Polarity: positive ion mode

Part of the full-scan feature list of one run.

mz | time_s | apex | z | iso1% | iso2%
166.064 | 113 | 3.3e1 | - | - | -
213.985 | 113 | 2.6e1 | - | - | -
219.134 | 113 | 1.4e1 | - | - | -
104.105 | 113 | 7.1e0 | - | - | -
147.048 | 113 | 4.8e1 | - | - | -
218.960 | 113 | 8.1e0 | - | - | -
309.089 | 114 | 8.1e0 | - | - | -
169.016 | 116 | 4.6e1 | - | - | -
154.996 | 116 | 1.2e1 | - | - | -
102.018 | 116 | 6.1e0 | - | - | -
350.082 | 117 | 1.0e1 | - | - | -
260.167 | 118 | 2.4e1 | - | - | -
182.967 | 118 | 8.6e0 | - | - | -
156.973 | 118 | 7.1e0 | - | - | -
229.156 | 119 | 2.0e1 | - | - | -
219.140 | 120 | 1.6e1 | - | - | -
139.024 | 120 | 9.1e0 | - | - | -
165.061 | 120 | 6.1e0 | - | - | -
130.971 | 121 | 2.8e1 | - | - | -
308.086 | 121 | 6.1e0 | - | - | -
111.024 | 121 | 7.8e0 | - | - | -
116.071 | 122 | 1.6e1 | - | - | -
114.969 | 122 | 1.2e1 | - | - | -
143.961 | 122 | 1.1e1 | - | - | -
322.086 | 122 | 8.1e0 | - | - | -
133.106 | 123 | 3.3e1 | - | - | -
130.051 | 123 | 7.1e0 | - | - | -
111.026 | 124 | 1.5e1 | - | - | -
114.974 | 126 | 1.4e1 | - | - | -
111.970 | 126 | 7.6e0 | - | - | -
155.004 | 128 | 2.1e1 | - | - | -
110.015 | 128 | 7.1e0 | - | - | -
130.969 | 128 | 3.4e1 | - | - | -
117.935 | 128 | 1.1e1 | - | - | -
143.956 | 128 | 1.0e1 | - | - | -
112.954 | 129 | 7.1e0 | - | - | -
112.019 | 129 | 7.1e0 | - | - | -
112.959 | 130 | 1.2e1 | - | - | -
158.002 | 130 | 1.0e1 | - | - | -
100.508 | 130 | 9.1e0 | - | - | -
136.061 | 130 | 6.1e0 | - | - | -
102.092 | 131 | 2.5e1 | - | - | -
268.112 | 131 | 1.6e1 | - | - | -
261.145 | 131 | 3.4e1 | - | - | -
185.982 | 131 | 1.1e1 | - | - | -
221.098 | 132 | 1.2e1 | - | - | -
481.105 | 132 | 2.8e1 | - | - | -
145.951 | 132 | 9.8e0 | - | - | -
186.956 | 133 | 2.1e1 | - | - | -
186.963 | 134 | 2.4e1 | - | - | -
269.107 | 134 | 2.1e1 | - | - | -
115.966 | 136 | 1.2e1 | - | - | -
151.086 | 136 | 9.1e0 | - | - | -
182.952 | 136 | 5.7e0 | - | - | -
203.138 | 136 | 2.3e1 | - | - | -
117.935 | 136 | 6.1e0 | - | - | -
112.956 | 137 | 9.1e0 | - | - | -
130.007 | 137 | 8.1e0 | - | - | -
130.967 | 139 | 4.2e1 | - | - | -
268.110 | 139 | 9.1e0 | - | - | -
310.181 | 139 | 5.5e0 | - | - | -
158.004 | 140 | 1.6e1 | - | - | -
111.980 | 140 | 8.1e0 | - | - | -
143.963 | 140 | 6.1e0 | - | - | -
128.957 | 141 | 4.0e1 | - | - | -
100.508 | 141 | 7.1e0 | - | - | -
117.940 | 142 | 8.1e0 | - | - | -
128.953 | 142 | 4.1e1 | - | - | -
117.935 | 143 | 8.1e0 | - | - | -
126.962 | 143 | 6.1e0 | - | - | -
111.023 | 144 | 2.0e1 | - | - | -
186.957 | 145 | 2.1e1 | - | - | -
158.009 | 145 | 1.1e1 | - | - | -
112.017 | 145 | 7.1e0 | - | - | -
322.098 | 145 | 6.4e0 | - | - | -
535.149 | 146 | 7.1e0 | - | - | -
130.971 | 147 | 5.2e1 | - | - | -
186.961 | 147 | 2.2e1 | - | - | -
185.980 | 149 | 9.1e0 | - | - | -
215.150 | 150 | 8.1e0 | - | - | -
159.965 | 150 | 7.1e0 | - | - | -
249.047 | 150 | 7.1e0 | - | - | -
158.007 | 151 | 1.4e1 | - | - | -
112.959 | 151 | 8.8e0 | - | - | -
110.017 | 151 | 6.1e0 | - | - | -
130.013 | 152 | 8.6e0 | - | - | -
154.998 | 152 | 2.2e1 | - | - | -
114.968 | 152 | 1.0e1 | - | - | -
117.934 | 152 | 1.0e1 | - | - | -
100.511 | 153 | 9.1e0 | - | - | -
434.157 | 153 | 1.4e1 | - | - | -
143.963 | 154 | 1.3e1 | - | - | -
186.960 | 154 | 2.3e1 | - | - | -
102.092 | 155 | 2.2e1 | - | - | -
145.928 | 155 | 1.2e1 | - | - | -
156.969 | 155 | 8.1e0 | - | - | -
112.013 | 155 | 6.1e0 | - | - | -
434.168 | 156 | 3.2e1 | - | - | -
186.955 | 156 | 2.0e1 | - | - | -
114.972 | 157 | 1.3e1 | - | - | -
185.135 | 159 | 6.4e0 | - | - | -
142.960 | 159 | 6.1e0 | - | - | -
382.170 | 159 | 8.1e0 | - | - | -
203.136 | 160 | 2.5e1 | - | - | -
159.965 | 160 | 9.1e0 | - | - | -
111.020 | 161 | 2.0e1 | - | - | -
145.936 | 161 | 1.6e1 | - | - | -
158.000 | 162 | 1.4e1 | - | - | -
404.151 | 163 | 3.1e1 | - | - | -
169.976 | 163 | 7.1e0 | - | - | -
111.975 | 163 | 9.1e0 | - | - | -
102.094 | 165 | 1.8e1 | - | - | -
139.967 | 166 | 9.8e0 | - | - | -
112.019 | 167 | 8.1e0 | - | - | -
158.005 | 167 | 1.4e1 | - | - | -
100.508 | 167 | 8.1e0 | - | - | -
130.009 | 168 | 7.1e0 | - | - | -
112.978 | 169 | 6.1e0 | - | - | -
115.969 | 170 | 1.3e1 | - | - | -
203.142 | 171 | 3.5e1 | - | - | -
199.063 | 171 | 1.0e1 | - | - | -
117.962 | 173 | 8.1e0 | - | - | -
186.959 | 174 | 2.1e1 | - | - | -
182.971 | 174 | 1.1e1 | - | - | -
112.019 | 175 | 9.1e0 | - | - | -
112.955 | 175 | 7.1e0 | - | - | -
112.966 | 175 | 8.1e0 | - | - | -
475.172 | 176 | 4.4e1 | - | - | -
350.076 | 176 | 3.8e1 | - | - | -
243.136 | 177 | 1.3e1 | - | - | -
168.070 | 177 | 7.1e0 | - | - | -
102.090 | 178 | 2.1e1 | - | - | -
128.952 | 179 | 4.7e1 | - | - | -
110.017 | 179 | 8.1e0 | - | - | -
128.956 | 181 | 3.7e1 | - | - | -
102.096 | 181 | 2.0e1 | - | - | -
111.021 | 182 | 2.4e1 | - | - | -
155.001 | 183 | 2.1e1 | - | - | -
100.509 | 183 | 9.1e0 | - | - | -
130.011 | 183 | 6.1e0 | - | - | -
110.018 | 184 | 8.1e0 | - | - | -
102.092 | 184 | 1.8e1 | - | - | -
229.161 | 186 | 2.2e1 | - | - | -
158.000 | 187 | 1.2e1 | - | - | -
112.020 | 189 | 1.0e1 | - | - | -
186.958 | 189 | 2.5e1 | - | - | -
145.934 | 189 | 1.1e1 | - | - | -
236.939 | 189 | 7.1e0 | - | - | -
107.065 | 189 | 6.1e0 | - | - | -
128.952 | 190 | 4.1e1 | - | - | -
117.939 | 191 | 1.4e1 | - | - | -
143.966 | 191 | 7.1e0 | - | - | -
275.891 | 192 | 6.1e0 | - | - | -
146.061 | 192 | 2.1e1 | - | - | -
112.961 | 193 | 1.3e1 | - | - | -
115.968 | 193 | 1.3e1 | - | - | -
139.970 | 193 | 8.1e0 | - | - | -
307.169 | 194 | 3.4e1 | - | - | -
117.953 | 195 | 9.1e0 | - | - | -
102.012 | 195 | 6.1e0 | - | - | -
100.510 | 196 | 8.0e0 | - | - | -
112.016 | 198 | 1.2e1 | - | - | -
115.963 | 198 | 1.1e1 | - | - | -
374.225 | 198 | 1.2e1 | - | - | -
142.959 | 199 | 8.1e0 | - | - | -
111.986 | 199 | 1.2e1 | - | - | -
171.992 | 200 | 1.0e1 | - | - | -
100.506 | 201 | 1.0e1 | - | - | -
159.963 | 201 | 8.1e0 | - | - | -
111.019 | 202 | 2.9e1 | - | - | -
155.000 | 202 | 2.5e1 | - | - | -
110.019 | 202 | 1.1e1 | - | - | -
117.933 | 202 | 7.1e0 | - | - | -
114.093 | 203 | 1.2e1 | - | - | -
341.134 | 205 | 9.1e0 | - | - | -
128.953 | 205 | 4.8e1 | - | - | -
147.044 | 205 | 2.0e1 | - | - | -
185.982 | 205 | 1.2e1 | - | - | -
145.932 | 208 | 1.0e1 | - | - | -
111.987 | 208 | 9.3e0 | - | - | -
159.975 | 209 | 7.5e0 | - | - | -
112.964 | 210 | 1.3e1 | - | - | -
110.017 | 210 | 1.2e1 | - | - | -
374.222 | 210 | 9.1e0 | - | - | -
112.016 | 210 | 1.5e1 | - | - | -
436.184 | 211 | 1.8e1 | - | - | -
111.019 | 211 | 2.7e1 | - | - | -
158.004 | 212 | 1.3e1 | - | - | -
114.966 | 212 | 8.0e0 | - | - | -
163.094 | 213 | 6.1e0 | - | - | -
130.970 | 214 | 4.8e1 | - | - | -
241.884 | 214 | 7.1e0 | - | - | -
117.939 | 215 | 7.1e0 | - | - | -
185.981 | 216 | 7.1e0 | - | - | -
436.178 | 217 | 4.3e1 | 1 | 19 | -
111.022 | 217 | 3.4e1 | - | - | -
580.142 | 217 | 3.3e1 | - | - | -
159.968 | 217 | 1.0e1 | - | - | -
110.019 | 218 | 1.0e1 | - | - | -
177.055 | 219 | 4.3e1 | - | - | -
